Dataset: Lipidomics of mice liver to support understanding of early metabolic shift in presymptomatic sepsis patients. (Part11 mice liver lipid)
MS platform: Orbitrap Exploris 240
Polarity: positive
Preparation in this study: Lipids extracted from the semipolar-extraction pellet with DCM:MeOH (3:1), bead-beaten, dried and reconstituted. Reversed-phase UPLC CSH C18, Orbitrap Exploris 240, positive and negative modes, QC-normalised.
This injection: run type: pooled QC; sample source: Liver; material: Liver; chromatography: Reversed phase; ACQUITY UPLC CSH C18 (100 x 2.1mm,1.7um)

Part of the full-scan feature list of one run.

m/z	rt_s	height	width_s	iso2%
299.062	42	8.6e5	3	-
304.175	42	7.9e5	3	-
571.284	42	5.5e5	3	-
287.149	42	4.8e5	3	-
267.001	43	3.3e6	3	-
268.999	43	1.7e6	3	-
308.028	43	6.8e5	3	-
249.106	43	4.7e5	6	-
627.385	44	1.6e6	3	-
421.317	44	8.6e5	3	-
652.303	44	4.1e6	3	37
299.121	44	1.9e6	3	-
203.086	44	1.6e6	4	-
477.380	44	1.3e6	5	-
219.095	44	9.7e5	3	-
277.107	44	8.6e5	2	-
227.448	44	5.4e5	4	-
502.280	44	5.0e5	3	-
282.905	44	4.5e5	22	-
295.118	45	4.3e6	3	-
397.201	45	4.2e6	3	-
223.064	45	2.4e6	3	-
736.354	45	2.4e6	3	-
502.316	45	2.3e6	3	-
325.026	45	2.2e6	3	-
473.265	45	1.9e6	3	-
446.254	45	1.8e6	3	-
514.297	45	1.6e6	4	31
516.332	45	1.3e6	3	-
227.451	45	5.9e5	5	-
441.209	45	5.5e5	3	-
500.301	45	5.5e5	3	-
498.804	46	1.8e6	3	-
996.600	46	7.9e5	3	-
483.647	46	5.8e5	5	-
208.072	46	4.8e5	2	-
250.100	47	7.7e5	3	-
724.966	47	6.3e5	7	-
458.289	47	3.1e5	3	-
413.073	48	3.3e5	5	-
